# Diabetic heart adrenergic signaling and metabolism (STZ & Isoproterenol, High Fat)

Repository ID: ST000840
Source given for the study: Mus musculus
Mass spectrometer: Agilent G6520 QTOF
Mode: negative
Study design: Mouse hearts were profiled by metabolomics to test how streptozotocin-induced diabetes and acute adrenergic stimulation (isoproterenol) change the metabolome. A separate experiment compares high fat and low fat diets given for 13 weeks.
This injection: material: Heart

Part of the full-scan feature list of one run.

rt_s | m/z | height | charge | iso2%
2057 | 177.043 | 1.1e3 | - | -
2058 | 230.987 | 7.3e2 | - | -
2062 | 330.979 | 6.8e2 | - | -
2062 | 102.978 | 5.9e2 | - | -
2062 | 227.198 | 5.8e2 | - | -
2063 | 198.955 | 1.4e3 | - | -
2063 | 325.030 | 9.9e2 | - | -
2064 | 234.925 | 7.9e2 | - | -
2065 | 465.131 | 1.0e3 | - | -
2065 | 256.237 | 6.8e2 | - | -
2066 | 316.881 | 1.1e3 | - | -
2066 | 284.268 | 6.0e2 | - | -
2067 | 174.060 | 6.5e2 | - | -
2068 | 389.307 | 5.8e2 | - | -
2069 | 275.104 | 1.1e3 | - | -
2069 | 293.180 | 7.1e2 | - | -
2070 | 325.025 | 1.1e3 | - | -
2070 | 332.269 | 9.1e2 | - | -
2070 | 291.094 | 6.5e2 | - | -
2072 | 318.886 | 6.0e2 | - | -
2073 | 367.245 | 7.9e2 | - | -
2074 | 286.915 | 1.3e3 | - | -
2074 | 247.050 | 1.2e3 | - | -
2074 | 422.230 | 1.1e3 | - | -
2074 | 263.006 | 8.5e2 | - | -
2075 | 177.041 | 9.4e2 | - | -
2076 | 637.209 | 6.6e2 | - | -
2077 | 406.162 | 9.3e2 | - | -
2077 | 380.974 | 7.2e2 | - | -
2079 | 325.184 | 7.2e2 | - | -
2081 | 227.201 | 7.6e2 | - | -
2084 | 637.216 | 5.8e2 | - | -
2087 | 407.160 | 6.3e2 | - | -
2092 | 336.903 | 9.6e2 | - | -
2094 | 234.925 | 6.3e2 | - | -
